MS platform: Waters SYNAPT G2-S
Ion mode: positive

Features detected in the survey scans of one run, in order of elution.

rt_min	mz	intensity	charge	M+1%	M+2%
27.55	428.257	6.5e2	-	-	-
27.55	611.354	6.1e2	2	117	-
27.55	718.904	5.7e2	-	-	-
27.56	437.258	1.1e3	-	-	-
27.56	695.429	7.6e2	-	-	-
27.56	635.367	5.5e2	-	-	-
27.56	422.912	5.3e2	-	-	-
27.56	597.858	4.9e2	-	-	-
27.56	678.390	4.7e2	-	-	-
27.58	487.628	9.4e2	3	46	-
27.58	449.273	4.2e2	-	-	-
27.59	437.924	7.1e2	-	-	-
27.59	501.632	6.7e2	-	-	-
27.59	582.318	6.7e2	-	-	-
27.59	760.457	4.9e2	-	-	-
27.60	739.445	5.1e2	-	-	-
27.60	478.963	4.9e2	-	-	-
27.60	159.083	4.5e2	-	-	-
27.60	463.956	4.5e2	-	-	-
27.60	507.300	4.2e2	-	-	-
27.60	565.327	3.9e2	-	-	-
27.60	570.999	3.6e2	-	-	-
27.60	709.421	4.4e2	-	-	-
27.60	513.317	5.5e2	-	-	-
27.60	283.173	4.3e2	-	-	-
27.60	496.293	4.2e2	-	-	-
27.60	666.870	3.6e2	-	-	-
27.61	672.406	1.1e3	-	-	-
27.61	123.081	1.0e3	-	-	-
27.61	487.623	8.6e2	-	-	-
27.61	633.363	6.6e2	-	-	-
27.61	730.434	4.1e2	-	-	-
27.61	739.948	3.9e2	-	-	-
27.61	459.279	3.5e2	-	-	-
27.62	631.975	1.0e3	1	48	-
27.62	422.581	6.8e2	-	-	-
27.62	442.928	6.4e2	-	-	-
27.62	665.892	5.0e2	-	-	-
27.62	590.343	4.9e2	-	-	-
27.62	672.895	4.8e2	-	-	-
27.62	482.283	3.8e2	-	-	-
27.62	217.107	3.5e2	-	-	-
27.62	484.298	9.5e2	-	-	-
27.62	576.337	7.6e2	-	-	-
27.62	498.637	7.2e2	-	-	-
27.62	545.313	4.7e2	-	-	-
27.62	677.885	4.3e2	-	-	-
27.62	620.872	3.7e2	-	-	-
27.63	467.608	6.9e2	-	-	-
27.63	442.935	4.8e2	-	-	-
27.63	726.896	4.4e2	-	-	-
27.63	634.353	6.4e2	-	-	-
27.63	495.953	6.1e2	-	-	-
27.63	619.863	5.3e2	-	-	-
27.63	575.847	4.4e2	-	-	-
27.63	105.074	4.3e2	-	-	-
27.63	517.641	4.0e2	-	-	-
27.64	501.633	1.0e3	-	-	-
27.64	641.875	5.9e2	-	-	-
27.64	495.959	4.4e2	-	-	-
27.64	422.587	4.2e2	-	-	-
27.64	579.664	3.5e2	-	-	-
27.64	238.166	1.1e3	-	-	-
27.64	437.252	8.2e2	-	-	-
27.64	473.933	5.0e2	-	-	-
27.64	469.289	4.6e2	-	-	-
27.64	484.638	3.9e2	-	-	-
27.64	699.402	6.8e2	2	64	-
27.64	498.973	5.9e2	-	-	-
27.64	665.380	5.3e2	-	-	-
27.64	428.978	3.9e2	3	65	-
27.64	567.333	3.5e2	-	-	-
27.64	598.349	3.5e2	-	-	-
27.64	650.392	3.5e2	-	-	-
27.65	500.626	4.2e2	-	-	-
27.67	217.104	5.2e2	-	-	-
27.67	569.348	3.7e2	-	-	-
27.67	164.043	3.6e2	-	-	-
27.67	443.930	3.5e2	-	-	-
27.68	717.935	7.4e2	-	-	-
27.68	560.311	4.2e2	-	-	-
27.68	181.170	3.7e2	-	-	-
27.69	479.609	5.3e2	-	-	-
27.69	620.867	5.2e2	-	-	-
27.69	507.980	3.6e2	3	53	-
27.70	603.834	5.5e2	-	-	-
27.71	110.009	5.3e2	-	-	-
27.71	611.853	4.4e2	-	-	-
27.71	685.915	4.3e2	-	-	-
27.71	642.882	8.7e2	1	23	-
27.71	633.871	8.1e2	-	-	-
27.71	532.886	7.5e2	-	-	-
27.71	628.883	7.0e2	2	45	-
27.71	568.848	6.4e2	1	29	-
27.71	473.618	5.4e2	-	-	-
27.71	590.840	4.2e2	-	-	-
27.71	699.902	5.9e2	-	-	-
27.71	503.304	5.2e2	-	-	-
27.71	209.189	3.7e2	-	-	-
27.72	570.668	5.2e2	-	-	-
27.72	564.995	5.0e2	-	-	-
27.72	672.903	3.8e2	-	-	-
27.72	479.296	3.6e2	-	-	-
27.72	582.320	4.0e2	-	-	-
27.72	89.060	8.3e2	-	-	-
27.72	568.854	7.6e2	-	-	-
27.72	576.337	6.7e2	-	-	-
27.73	730.436	4.8e2	-	-	-
27.73	591.356	4.8e2	-	-	-
27.73	685.905	9.1e2	-	-	-
27.73	422.579	7.8e2	-	-	-
27.73	452.272	7.5e2	-	-	-
27.73	478.961	6.8e2	-	-	-
27.73	506.291	4.8e2	-	-	-
27.73	739.947	3.5e2	-	-	-
27.73	695.419	9.1e2	-	-	-
27.73	708.926	8.0e2	-	-	-
27.73	511.966	5.0e2	3	73	-
27.73	569.355	4.0e2	-	-	-
27.73	479.942	3.6e2	-	-	-
27.74	123.081	8.9e2	-	-	-
27.74	628.380	6.3e2	-	-	-
27.74	459.278	5.7e2	-	-	-
27.74	458.609	5.4e2	-	-	-
27.74	508.269	4.3e2	-	-	-
27.74	218.158	3.9e2	-	-	-
27.74	603.842	4.2e2	-	-	-
27.74	760.445	3.6e2	-	-	-
27.75	422.915	4.6e2	-	-	-
27.76	656.867	6.3e2	-	-	-
27.76	467.611	4.9e2	-	-	-
27.76	493.630	4.4e2	-	-	-
27.76	633.366	4.3e2	-	-	-
27.76	619.866	6.0e2	1	59	-
27.76	647.368	3.8e2	-	-	-
27.77	590.341	5.5e2	2	75	-
27.77	468.958	5.3e2	-	-	-
27.77	606.363	4.5e2	-	-	-
27.77	591.020	4.1e2	3	115	-
27.77	694.927	1.1e3	-	-	-
27.77	428.591	5.5e2	-	-	-
27.77	576.345	4.7e2	-	-	-
27.77	101.009	4.4e2	-	-	-
27.78	570.999	3.7e2	-	-	-
27.78	463.281	1.1e3	-	-	-
27.78	513.322	9.7e2	-	-	-
27.78	238.172	3.9e2	-	-	-
27.78	442.937	3.6e2	-	-	-
27.78	428.254	3.5e2	-	-	-
27.79	467.280	8.6e2	-	-	-
27.79	672.404	7.1e2	-	-	-
27.79	643.385	5.6e2	-	-	-
27.79	496.625	5.5e2	-	-	-
27.79	208.171	4.7e2	-	-	-
27.79	729.919	4.1e2	-	-	-
27.79	585.339	4.1e2	-	-	-
27.82	437.586	8.3e2	-	-	-
27.82	159.083	4.2e2	-	-	-
27.82	613.357	3.8e2	-	-	-
27.82	493.636	8.5e2	-	-	-
27.82	482.282	5.9e2	-	-	-
27.82	568.324	4.6e2	-	-	-
27.82	604.835	4.3e2	-	-	-
27.82	688.879	4.1e2	-	-	-
27.85	700.401	5.1e2	-	-	-
27.85	576.344	3.8e2	-	-	-
27.85	442.928	8.3e2	-	-	-
27.85	458.605	5.0e2	-	-	-
27.87	498.979	7.7e2	-	-	-
27.87	483.975	3.5e2	-	-	-
27.88	105.074	5.4e2	-	-	-
27.88	665.384	4.2e2	-	-	-
27.89	678.385	1.2e3	-	-	-
27.89	215.127	5.0e2	-	-	-
27.89	376.269	3.8e2	-	-	-
27.89	513.988	3.5e2	-	-	-
27.89	458.271	1.1e3	-	-	-
27.89	611.857	5.3e2	-	-	-
27.89	635.868	4.1e2	-	-	-
27.89	741.425	3.8e2	-	-	-
27.89	665.895	3.6e2	-	-	-
27.90	501.971	1.1e3	-	-	-
27.90	437.252	7.7e2	3	128	-
27.90	279.092	5.1e2	-	-	-
27.90	721.416	3.5e2	2	70	-
27.91	443.597	5.4e2	3	43	-
27.91	493.967	4.4e2	-	-	-
27.91	599.372	1.1e3	-	-	-
27.91	171.149	8.0e2	-	-	-
27.91	782.468	5.1e2	-	-	-
27.91	499.309	4.5e2	-	-	-
27.91	547.334	4.3e2	-	-	-
27.91	500.292	4.0e2	-	-	-
27.92	687.396	5.9e2	-	-	-
27.92	488.609	5.2e2	-	-	-
27.92	446.587	3.7e2	-	-	-
27.92	729.930	8.9e2	-	-	-
27.92	739.957	6.6e2	-	-	-
27.92	600.020	5.7e2	-	-	-
27.92	567.828	5.1e2	-	-	-
27.92	422.582	4.6e2	-	-	-
27.92	520.967	3.8e2	-	-	-
27.92	643.375	3.5e2	-	-	-
27.93	442.930	7.7e2	1	30	-
27.93	592.368	4.5e2	-	-	-
27.94	589.838	7.2e2	-	-	-
27.94	394.245	6.7e2	3	74	-
27.94	669.376	6.4e2	1	44	-
27.94	657.381	5.2e2	2	63	-
27.94	707.915	5.2e2	-	-	-
27.94	650.400	5.1e2	-	-	-
27.94	688.877	5.0e2	-	-	-
27.94	199.180	4.6e2	-	-	-
27.94	484.301	4.0e2	-	-	-
27.95	730.435	1.1e3	-	-	-
27.95	452.598	1.1e3	-	-	-
27.95	655.878	1.1e3	-	-	-
27.95	472.622	1.1e3	-	-	-
27.95	739.946	6.8e2	-	-	-
27.95	532.315	4.5e2	3	56	-
27.95	177.113	8.7e2	-	-	-
27.95	678.900	6.7e2	-	-	-
27.95	437.922	6.4e2	-	-	-
27.95	448.939	5.0e2	-	-	-
27.95	655.378	4.8e2	-	-	-
27.95	494.284	4.0e2	-	-	-
27.95	696.866	3.9e2	-	-	-
27.95	650.388	9.6e2	2	61	-
27.95	498.977	8.5e2	-	-	-
27.95	611.851	6.1e2	-	-	-
27.95	621.369	5.5e2	-	-	-
27.96	560.312	6.0e2	-	-	-
27.96	478.957	5.8e2	-	-	-
27.97	642.381	8.2e2	-	-	-
27.97	717.435	7.4e2	-	-	-
27.97	628.379	6.5e2	-	-	-
27.97	709.427	5.8e2	-	-	-
27.97	528.331	5.4e2	-	-	-
27.97	121.040	4.6e2	-	-	-
27.97	669.874	4.5e2	-	-	-
27.97	265.143	4.4e2	-	-	-
27.97	591.015	4.4e2	3	103	-
27.97	121.101	4.4e2	-	-	-
27.97	151.112	3.9e2	-	-	-
27.98	605.693	6.3e2	-	-	-
27.98	716.924	5.7e2	-	-	-
27.98	530.280	5.1e2	-	-	-
27.98	576.339	4.6e2	-	-	-
27.98	503.303	3.7e2	-	-	-
27.99	498.971	5.0e2	-	-	-
27.99	739.454	7.8e2	-	-	-
27.99	716.938	7.7e2	2	47	-
27.99	707.922	6.0e2	-	-	-
27.99	761.467	5.0e2	-	-	-
27.99	422.912	3.7e2	-	-	-
27.99	193.123	3.6e2	-	-	-
28.00	467.276	7.2e2	-	-	-
28.00	590.836	5.8e2	-	-	-
28.00	635.871	5.0e2	-	-	-
28.00	641.876	4.3e2	-	-	-
28.00	594.343	3.5e2	-	-	-
28.05	527.652	9.0e2	-	-	-
28.05	472.954	8.4e2	3	57	-
28.06	620.361	5.7e2	-	-	-
28.07	508.310	8.6e2	-	-	-
28.07	633.864	8.6e2	-	-	-
28.07	751.944	6.8e2	-	-	-
28.07	226.182	6.4e2	-	-	-
28.07	327.200	5.8e2	-	-	-
28.07	620.704	5.6e2	-	-	-
28.07	641.883	5.4e2	-	-	-
28.07	460.008	3.8e2	-	-	-
28.07	629.376	3.5e2	-	-	-
28.08	265.140	5.7e2	-	-	-
28.08	689.007	4.7e2	-	-	-
28.08	614.695	4.5e2	-	-	-
28.08	633.360	3.7e2	-	-	-
28.08	657.877	9.1e2	-	-	-
28.08	689.015	5.8e2	-	-	-
28.08	309.166	4.6e2	-	-	-
28.08	241.203	4.0e2	-	-	-
28.08	585.670	3.9e2	-	-	-
28.09	614.381	9.5e2	2	64	-
28.09	761.459	8.3e2	-	-	-
28.09	701.414	5.1e2	-	-	-
28.09	195.122	4.9e2	-	-	-
28.09	606.029	4.4e2	3	102	-
28.09	457.606	1.0e3	-	-	-
28.09	620.369	9.6e2	-	-	-
28.09	687.413	9.2e2	-	-	-
28.09	536.654	7.9e2	-	-	-
28.09	622.894	7.7e2	-	-	-
28.09	481.275	6.9e2	-	-	-
28.09	437.920	6.3e2	-	-	-
28.09	716.437	5.2e2	-	-	-
28.09	221.137	4.7e2	-	-	-
28.09	642.877	3.8e2	-	-	-
28.10	459.345	9.7e2	3	81	-
28.10	408.917	9.5e2	-	-	-
28.10	467.604	8.9e2	-	-	-
28.10	473.281	7.6e2	3	53	-
28.10	613.378	6.6e2	-	-	-
28.10	685.900	4.6e2	-	-	-
28.10	611.354	4.4e2	-	-	-
28.10	600.352	4.2e2	-	-	-
28.11	569.347	8.4e2	-	-	-
28.11	422.913	4.4e2	3	100	-
28.11	408.923	8.2e2	-	-	-
28.11	589.341	6.4e2	-	-	-
28.11	414.596	6.0e2	3	96	-
28.11	614.888	4.5e2	-	-	-
28.11	677.387	3.8e2	-	-	-
28.13	478.625	9.1e2	-	-	-
28.13	679.383	7.1e2	-	-	-
28.13	612.843	6.7e2	-	-	-
28.13	649.718	4.5e2	-	-	-
28.13	265.179	4.4e2	-	-	-
28.13	511.304	4.4e2	-	-	-
28.13	615.030	3.9e2	-	-	-
28.13	121.028	3.9e2	-	-	-
28.13	707.921	3.7e2	-	-	-
28.13	722.409	6.4e2	-	-	-
28.13	606.023	5.0e2	-	-	-
28.13	134.118	3.7e2	-	-	-
28.13	357.210	3.6e2	-	-	-
28.13	761.453	3.6e2	-	-	-
28.14	409.253	7.8e2	-	-	-
28.14	525.644	4.8e2	-	-	-
28.14	658.851	4.7e2	-	-	-
28.15	510.631	1.1e3	-	-	-
28.15	626.336	9.4e2	-	-	-
28.15	672.408	9.0e2	-	-	-
28.15	650.050	6.7e2	3	111	-
28.15	239.149	5.3e2	-	-	-
28.15	530.274	3.8e2	-	-	-
28.15	611.362	3.7e2	-	-	-
28.15	237.147	3.5e2	-	-	-
28.16	738.446	7.8e2	-	-	-
28.16	466.601	7.3e2	-	-	-
28.16	589.927	6.7e2	2	76	-
28.16	528.333	6.6e2	-	-	-
28.16	191.107	5.8e2	-	-	-
28.16	635.042	5.3e2	-	-	-
28.16	522.984	1.1e3	-	-	-
28.16	477.957	9.6e2	-	-	-
28.16	686.414	6.9e2	-	-	-
28.16	551.668	5.4e2	-	-	-
28.16	620.702	4.5e2	-	-	-
28.16	217.105	4.5e2	-	-	-
28.17	510.967	1.0e3	-	-	-
28.17	437.587	9.2e2	-	-	-
28.17	655.874	7.6e2	-	-	-
28.17	589.933	5.7e2	2	90	-
28.17	437.253	5.3e2	-	-	-
28.17	194.117	4.3e2	-	-	-
28.18	487.957	1.1e3	-	-	-
28.18	543.002	1.1e3	-	-	-
28.18	527.997	9.9e2	-	-	-
28.18	309.217	7.3e2	-	-	-
28.18	804.480	6.2e2	-	-	-
28.18	642.381	6.0e2	-	-	-
28.18	694.421	5.7e2	-	-	-
28.18	486.961	5.0e2	-	-	-
28.18	753.443	4.9e2	-	-	-
28.18	331.196	4.3e2	-	-	-
28.19	552.792	5.6e2	-	-	-
28.19	415.252	5.4e2	-	-	-
28.19	121.041	3.9e2	-	-	-
28.19	663.890	3.9e2	-	-	-
28.20	670.381	9.6e2	-	-	-
28.20	582.823	8.2e2	2	55	-
28.20	371.226	6.2e2	-	-	-
28.20	672.401	5.8e2	-	-	-
28.20	501.959	1.1e3	-	-	-
28.20	694.415	1.1e3	1	40	-
28.20	177.112	1.0e3	-	-	-
28.20	323.195	9.0e2	-	-	-
28.20	457.611	6.5e2	-	-	-
28.20	605.326	6.3e2	-	-	-
28.20	636.896	6.0e2	-	-	-
28.20	525.639	5.4e2	-	-	-
28.20	208.134	5.4e2	-	-	-
28.20	263.174	5.2e2	-	-	-
28.20	595.819	4.9e2	-	-	-
28.20	493.638	4.7e2	-	-	-
28.20	503.304	4.4e2	-	-	-
28.20	581.823	4.4e2	-	-	-
28.20	325.200	4.0e2	-	-	-
28.20	677.366	3.9e2	-	-	-
28.20	657.886	3.8e2	-	-	-
28.20	429.271	1.0e3	3	59	-
28.20	760.450	8.7e2	-	-	-
28.20	679.891	8.0e2	-	-	-
28.20	452.930	6.9e2	3	64	-
28.20	463.282	6.3e2	-	-	-
28.20	621.883	6.2e2	-	-	-
28.20	603.837	5.8e2	-	-	-
28.20	560.307	5.6e2	-	-	-
28.20	721.923	5.2e2	-	-	-
28.20	235.096	4.9e2	-	-	-
